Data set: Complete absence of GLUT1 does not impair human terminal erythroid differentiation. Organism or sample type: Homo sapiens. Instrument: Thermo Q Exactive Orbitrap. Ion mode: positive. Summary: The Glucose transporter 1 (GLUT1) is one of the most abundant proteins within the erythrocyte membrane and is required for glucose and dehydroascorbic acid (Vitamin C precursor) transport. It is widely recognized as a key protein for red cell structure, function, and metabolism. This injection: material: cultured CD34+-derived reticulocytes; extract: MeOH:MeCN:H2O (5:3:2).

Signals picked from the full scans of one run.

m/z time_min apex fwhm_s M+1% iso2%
121.0762 3.69 1.2e4 32 - -
834.5908 3.69 1.1e4 12 - -
102.0747 3.69 1.1e4 36 - -
140.9034 3.69 1.1e4 12 - -
196.1556 3.69 1.0e4 3 - -
110.0842 3.69 8.6e3 3 - -
213.1094 3.69 1.4e5 34 9 -
385.3458 3.69 1.1e5 4 32 -
184.0579 3.69 1.1e5 32 6 -
856.2056 3.69 3.7e4 5 82 53
87.0559 3.69 1.9e4 9 - -
812.5148 3.69 1.5e4 31 - -
241.1407 3.69 1.4e4 34 - -
138.9063 3.69 1.3e4 17 - -
315.1670 3.69 1.2e4 19 - -
215.0888 3.69 1.1e4 33 - -
874.5509 3.69 1.1e4 14 - -
188.0928 3.69 1.0e4 28 - -
191.1287 3.69 8.9e3 29 - -
301.1405 3.69 8.1e3 24 - -
89.0715 3.69 7.5e3 10 - -
413.3230 3.69 6.9e3 5 - -
190.9016 3.70 3.7e4 8 - -
206.8937 3.70 3.1e4 4 - -
141.0657 3.70 2.4e4 31 - -
316.8475 3.70 1.5e4 4 - -
155.1541 3.70 1.4e4 5 - -
851.5564 3.70 1.4e4 7 - -
318.1667 3.70 1.2e4 33 - -
871.1782 3.70 1.1e4 4 78 66
537.3945 3.70 1.0e4 3 - -
255.0583 3.70 8.8e3 23 - -
794.5058 3.70 7.7e3 18 - -
146.1174 3.70 6.9e3 3 - -
467.1013 3.71 2.0e5 4 40 23
82.9456 3.71 1.2e5 13 - -
118.1228 3.71 1.0e5 4 - -
330.2030 3.71 8.9e4 4 16 -
248.1634 3.71 3.4e4 4 - -
258.1458 3.71 2.7e4 32 - -
204.0977 3.71 2.7e4 33 - -
148.9352 3.71 2.2e4 4 - -
180.1017 3.71 2.1e4 56 - -
208.8907 3.71 2.0e4 4 - -
182.1902 3.71 2.0e4 3 - -
90.0920 3.71 1.9e4 35 - -
146.1538 3.71 1.5e4 3 - -
225.1346 3.71 1.4e4 4 - -
130.0975 3.71 1.2e4 4 - -
132.0768 3.71 1.1e4 8 - -
342.8680 3.71 8.5e3 2 - -
216.9225 3.72 2.6e5 3 - -
69.0456 3.72 2.5e5 35 5 -
101.0714 3.72 2.3e5 32 - -
103.9560 3.72 1.1e5 3 - -
171.1854 3.72 1.0e5 3 13 -
184.8887 3.72 1.0e5 3 - -
218.9195 3.72 8.8e4 3 - -
130.1590 3.72 8.7e4 4 - -
162.9068 3.72 7.3e4 5 - -
131.9617 3.72 6.9e4 4 - -
289.1766 3.72 6.5e4 3 - -
125.0710 3.72 5.1e4 33 - -
107.9672 3.72 5.0e4 4 - -
88.1127 3.72 4.6e4 4 - -
88.0763 3.72 4.6e4 10 - -
150.1276 3.72 4.6e4 63 - -
362.9257 3.72 4.5e4 3 - -
105.9541 3.72 4.5e4 5 - -
194.1174 3.72 4.4e4 3 - -
116.1072 3.72 4.1e4 4 - -
115.1232 3.72 4.0e4 32 - -
252.8759 3.72 3.8e4 3 - -
107.0607 3.72 3.8e4 15 - -
122.0966 3.72 3.5e4 62 - -
430.9131 3.72 3.4e4 2 - -
352.8969 3.72 3.4e4 2 - -
178.1224 3.72 3.1e4 3 - -
116.1436 3.72 3.0e4 4 - -
134.0712 3.72 3.0e4 3 - -
962.6697 3.72 2.8e4 2 - -
135.0028 3.72 2.7e4 6 - -
86.0971 3.72 2.6e4 5 - -
420.8841 3.72 2.6e4 3 - -
139.1229 3.72 2.5e4 4 - -
294.9384 3.72 2.4e4 2 - -
242.8472 3.72 2.1e4 3 - -
167.1541 3.72 2.1e4 3 - -
243.9413 3.72 1.9e4 2 - -
143.1542 3.72 1.9e4 3 - -
84.0815 3.72 1.8e4 30 - -
141.1385 3.72 1.7e4 3 - -
136.1120 3.72 1.7e4 63 - -
141.1022 3.72 1.7e4 4 - -
125.0842 3.72 1.6e4 15 - -
104.1074 3.72 1.6e4 5 - -
172.0941 3.72 1.4e4 3 - -
276.1186 3.72 1.1e4 94 - -
185.8888 3.72 1.1e4 2 - -
116.0821 3.72 1.1e4 10 - -
108.0811 3.72 1.0e4 35 - -
204.1233 3.72 1.0e4 72 - -
270.9773 3.72 9.3e3 2 - -
176.1432 3.72 8.6e3 42 - -
133.0634 3.72 8.3e3 16 - -
165.1134 3.73 2.8e5 4 8 -
939.5940 3.73 2.7e5 3 68 23
241.2033 3.73 2.5e5 1 - -
128.1434 3.73 2.1e5 2 - -
955.5679 3.73 1.8e5 3 53 -
189.1132 3.73 1.4e5 2 - -
312.1925 3.73 1.3e5 2 - -
353.2190 3.73 1.2e5 3 17 -
462.1457 3.73 9.8e4 4 37 24
206.1398 3.73 8.7e4 3 - -
148.0868 3.73 8.3e4 7 - -
242.9251 3.73 6.8e4 2 - -
166.0974 3.73 6.0e4 30 - -
288.1926 3.73 5.0e4 2 - -
207.1238 3.73 4.9e4 6 - -
133.9599 3.73 3.0e4 4 - -
850.5522 3.73 2.9e4 6 - -
201.2322 3.73 2.8e4 2 - -
96.9223 3.73 2.8e4 6 - -
177.1133 3.73 2.8e4 22 - -
232.8963 3.73 2.8e4 2 - -
125.0823 3.73 2.6e4 32 - -
295.1660 3.73 2.5e4 2 - -
106.9510 3.73 2.5e4 2 - -
848.5358 3.73 2.1e4 4 - -
320.8633 3.73 2.1e4 2 - -
148.0966 3.73 2.0e4 3 - -
194.1538 3.73 1.9e4 34 - -
174.9379 3.73 1.7e4 2 - -
129.1023 3.73 1.3e4 4 - -
114.1280 3.73 1.1e4 7 - -
182.1175 3.73 1.1e4 2 - -
872.5365 3.73 1.0e4 5 - -
139.0501 3.73 1.0e4 4 - -
132.0032 3.73 8.9e3 2 - -
814.5331 3.73 8.7e3 13 - -
117.1389 3.73 2.4e5 2 - -
140.0681 3.73 2.0e5 2 - -
115.5739 3.73 1.5e5 5 - -
934.6388 3.73 1.3e5 3 61 23
725.5558 3.73 7.7e4 2 - -
445.1193 3.73 5.6e4 5 - -
271.1661 3.73 4.2e4 2 - -
224.1279 3.73 3.4e4 2 - -
483.0751 3.73 2.5e4 3 - -
254.1397 3.73 1.8e4 2 - -
415.1744 3.73 1.3e4 2 - -
822.5345 3.73 1.3e4 20 - -
778.5339 3.73 1.3e4 19 - -
249.9149 3.74 5.1e4 2 - -
840.5702 3.74 2.4e4 5 61 -
786.5978 3.75 1.4e5 5 - -
169.0457 3.75 1.8e5 2 - -
487.2701 3.75 1.5e5 2 - -
128.0194 3.75 8.8e4 2 - -
788.6129 3.75 4.8e4 2 - -
92.0044 3.76 2.7e5 2 - -
173.0671 3.76 2.4e5 2 - -
103.0508 3.76 1.9e5 2 - -
224.9879 3.76 1.3e5 7 - -
119.0256 3.76 1.2e5 19 - -
354.9314 3.76 1.0e5 4 - -
164.0667 3.76 1.0e5 4 - -
257.9389 3.76 9.3e4 1 - -
762.5894 3.76 8.8e4 3 - -
134.5298 3.76 8.3e4 2 - -
208.0150 3.76 2.7e5 3 - -
84.9604 3.76 2.6e5 5 - -
133.5300 3.76 2.5e5 2 - -
202.9958 3.76 2.4e5 4 - -
157.9884 3.76 2.3e5 7 - -
74.0330 3.76 2.2e5 5 - -
144.9567 3.76 2.0e5 3 - -
184.0732 3.76 2.0e5 5 - -
147.9519 3.76 1.8e5 3 - -
324.8828 3.76 1.8e5 2 - -
182.0220 3.76 1.8e5 3 - -
82.0145 3.76 1.7e5 5 - -
204.0201 3.76 1.7e5 2 - -
857.4696 3.76 1.6e5 3 - -
102.9548 3.76 1.5e5 4 - -
133.0330 3.76 1.4e5 4 - -
322.8849 3.76 1.4e5 5 - -
198.0170 3.76 1.4e5 4 - -
99.9696 3.76 1.3e5 4 - -
74.0342 3.76 1.3e5 6 - -
114.5185 3.76 1.2e5 4 - -
203.0215 3.76 1.2e5 9 - -
295.8808 3.76 1.2e5 1 - -
166.9986 3.76 1.2e5 3 - -
83.0382 3.76 1.1e5 5 - -
142.9804 3.76 1.1e5 3 - -
114.9803 3.76 1.1e5 4 - -
337.1666 3.76 1.1e5 3 - -
127.9754 3.76 1.1e5 7 - -
190.9780 3.76 1.1e5 4 - -
386.7480 3.76 1.0e5 3 - -
255.9385 3.76 9.9e4 3 - -
213.0099 3.76 9.9e4 1 - -
128.9575 3.76 9.9e4 5 - -
283.8563 3.76 9.7e4 1 - -
130.9605 3.76 9.4e4 5 - -
168.9865 3.76 9.2e4 3 - -
204.9914 3.76 9.0e4 4 - -
184.0016 3.76 8.9e4 6 - -
380.2088 3.76 8.8e4 3 - -
435.3060 3.76 8.2e4 3 - -
132.0321 3.76 8.0e4 3 - -
326.8791 3.76 8.0e4 2 - -
315.9288 3.76 7.5e4 2 - -
70.4960 3.76 7.1e4 6 - -
221.9936 3.76 6.8e4 3 - -
339.1822 3.76 6.7e4 2 - -
412.7402 3.76 6.5e4 3 - -
101.0121 3.77 2.3e5 4 - -
82.0230 3.77 2.3e5 6 - -
161.9695 3.77 2.2e5 4 - -
118.0283 3.77 2.2e5 4 - -
84.9952 3.77 1.8e5 5 - -
101.0104 3.77 1.4e5 3 - -
785.5872 3.77 1.3e5 4 - -
114.9566 3.77 1.3e5 7 - -
102.5089 3.77 1.2e5 6 - -
180.0064 3.77 1.2e5 4 - -
71.9910 3.77 1.1e5 5 - -
144.9886 3.77 9.9e4 4 - -
281.8611 3.77 9.4e4 2 - -
779.3333 3.77 9.1e4 4 - -
171.9836 3.77 8.8e4 2 - -
675.5419 3.77 8.4e4 3 - -
70.4936 3.77 7.8e4 4 - -
524.3702 3.77 7.0e4 3 - -
163.9649 3.77 6.9e4 4 - -
160.9834 3.77 1.9e5 7 - -
83.5177 3.77 1.2e5 3 - -
93.0057 3.77 1.2e5 3 - -
121.9672 3.77 1.1e5 3 - -
104.0307 3.77 8.8e4 4 - -
734.5677 3.77 7.2e4 4 - -
80.9962 3.77 6.4e4 2 - -
135.9274 3.78 2.5e5 5 - -
150.9880 3.78 2.2e5 4 - -
298.1436 3.78 2.0e5 2 - -
317.6594 3.78 1.9e5 3 - -
137.9227 3.78 1.9e5 5 - -
401.7615 3.78 1.7e5 3 - -
151.9797 3.78 1.6e5 4 - -
518.3209 3.78 1.3e5 1 - -
271.9160 3.78 1.3e5 5 - -
267.6466 3.78 1.3e5 2 - -
779.5171 3.78 1.3e5 3 - -
219.9757 3.78 1.2e5 5 - -
116.9677 3.78 1.2e5 20 - -
175.9539 3.78 1.1e5 8 - -
248.8625 3.78 1.1e5 6 - -
74.9384 3.78 9.7e4 12 - -
147.9934 3.78 9.6e4 17 - -
271.8940 3.78 9.2e4 2 - -
187.9807 3.78 8.9e4 4 - -
308.0906 3.78 7.1e4 4 - -
140.9754 3.79 2.7e5 5 - -
407.7563 3.79 1.9e5 4 - -
406.7479 3.79 1.8e5 6 - -
166.9542 3.79 1.2e5 6 - -
275.6327 3.79 1.2e5 3 - -
183.9617 3.79 1.0e5 4 - -
196.9933 3.79 7.6e4 6 - -
121.9569 3.79 7.1e4 6 - -
120.9689 3.79 1.1e5 7 - -
141.9515 3.80 2.3e5 7 - -
83.5365 3.80 1.2e5 4 - -
779.6992 3.80 1.2e5 2 - -
289.6407 3.80 1.1e5 3 - -
97.9329 3.80 9.4e4 15 - -
399.7633 3.80 2.4e5 6 47 -
118.9675 3.80 1.9e5 7 - -
117.0280 3.80 1.5e5 4 - -
178.0060 3.80 1.4e5 5 - -
779.6084 3.80 1.4e5 5 - -
380.2555 3.80 1.3e5 5 - -
131.0218 3.80 9.1e4 12 - -
97.9918 3.80 8.9e4 5 - -
419.7553 3.80 8.7e4 3 - -
92.0375 3.81 8.4e4 7 - -
281.8561 3.81 7.6e4 15 - -
190.9666 3.81 2.4e5 8 - -
522.3546 3.81 2.4e5 5 44 -
171.9592 3.81 1.2e5 8 - -
407.2487 3.81 8.6e4 4 - -
418.7472 3.81 8.4e4 5 - -
312.8543 3.81 7.4e4 5 - -
165.1134 3.81 5.8e4 3 - -
288.6404 3.82 2.3e5 4 35 -
164.9908 3.82 8.4e4 13 - -
139.0177 3.82 7.1e4 2 - -
192.9638 3.82 6.6e4 9 - -
133.9930 3.82 6.2e4 3 - -
161.9951 3.82 2.7e5 9 - -
116.9622 3.83 2.1e5 8 - -
160.9490 3.83 2.0e5 3 - -
256.9154 3.83 1.2e5 7 - -
245.8793 3.83 1.2e5 6 - -
162.9445 3.83 8.7e4 3 - -
153.9823 3.84 1.8e5 9 - -
250.9602 3.84 6.8e4 3 - -
225.9112 3.85 9.5e4 4 - -
354.8401 3.85 8.6e4 3 - -
272.8809 3.85 8.5e4 3 - -
197.9798 3.85 7.4e4 2 - -
266.9377 3.85 6.5e4 3 - -
313.8135 3.85 5.9e4 2 - -
341.9233 3.85 4.5e4 3 - -
130.5333 3.85 2.5e5 9 - -
254.9150 3.85 2.4e5 7 - -
274.8572 3.85 2.2e5 4 - -
286.9057 3.85 1.7e5 7 - -
270.8861 3.85 1.7e5 7 - -
249.9129 3.85 1.4e5 5 - -
227.9824 3.85 8.5e4 6 - -
315.8838 3.85 8.1e4 5 - -
159.9825 3.85 8.0e4 3 - -
69.0456 3.85 7.7e4 7 - -
243.0020 3.85 6.5e4 2 - -
199.0292 3.85 6.4e4 8 - -
191.0142 3.85 5.9e4 2 - -
263.8890 3.85 5.5e4 4 - -
184.9605 3.85 5.5e4 2 - -
114.0736 3.85 5.0e4 3 - -
153.9590 3.86 1.8e5 9 - -
130.9330 3.86 1.0e5 8 - -
200.8574 3.86 9.4e4 6 - -
166.9829 3.86 9.1e4 15 - -
254.8916 3.86 6.2e4 4 - -
183.9617 3.86 5.7e4 4 - -
132.0036 3.86 5.5e4 3 - -
69.0707 3.86 5.1e4 2 - -
779.4258 3.86 1.3e5 2 - -
714.7239 3.87 1.1e5 3 - -
225.8889 3.87 6.6e4 4 - -
139.4693 3.87 6.3e4 4 - -
377.7848 3.87 5.7e4 3 - -
310.8546 3.87 1.3e5 5 - -
234.0970 3.87 6.1e4 4 - -
215.9793 3.88 2.0e5 8 - -
132.9302 3.88 1.1e5 18 - -
267.8310 3.88 9.0e4 11 - -
410.7587 3.88 7.4e4 3 - -
124.9776 3.88 5.9e4 3 - -
271.8939 3.88 5.5e4 3 - -
78.5006 3.88 2.0e5 3 - -
213.8887 3.88 1.7e5 6 - -
779.5176 3.89 1.5e5 4 - -
173.9563 3.89 1.4e5 10 - -
78.4994 3.89 1.1e5 5 - -
89.0033 3.89 9.4e4 6 - -
240.8869 3.89 7.1e4 3 - -
102.9548 3.89 5.1e4 2 - -
179.9852 3.89 1.6e5 13 - -
133.9745 3.89 8.9e4 6 - -
714.6412 3.90 1.4e5 7 - -
857.3694 3.90 6.7e4 3 - -
117.0281 3.91 2.6e5 6 - -
138.9589 3.91 1.6e5 12 - -
90.0919 3.91 6.5e4 3 - -
779.6081 3.91 2.3e5 2 - -
420.7872 3.91 1.7e5 7 - -
714.5577 3.91 1.6e5 7 - -
285.3992 3.91 1.2e5 6 - -
372.7348 3.91 6.7e4 8 - -
140.9665 3.91 6.3e4 2 - -
303.8833 3.92 2.3e5 8 - -
162.4717 3.92 1.4e5 9 - -
319.8886 3.92 1.4e5 5 - -
331.9143 3.92 1.2e5 9 - -
157.0058 3.92 1.1e5 5 - -
314.8493 3.92 9.0e4 14 - -
300.8967 3.92 8.9e4 16 - -
130.0080 3.92 2.7e5 23 - -
308.8573 3.92 2.2e5 10 - -
166.4864 3.92 2.0e5 3 - -
183.9818 3.92 1.4e5 9 - -
301.8867 3.92 1.3e5 10 - -
173.9533 3.92 5.8e4 6 - -
295.9180 3.92 5.3e4 4 - -
117.0280 3.93 2.8e5 1 - -
129.9586 3.93 1.9e5 3 - -
236.8333 3.93 1.5e5 11 - -
316.7965 3.93 1.2e5 8 - -
230.8898 3.93 1.1e5 12 - -
337.8510 3.93 9.1e4 2 - -
857.4671 3.93 8.9e4 3 - -
171.9928 3.93 2.6e5 25 - -
258.8859 3.93 2.4e5 12 - -
299.9122 3.93 2.2e5 6 - -
139.9963 3.93 2.0e5 13 - -
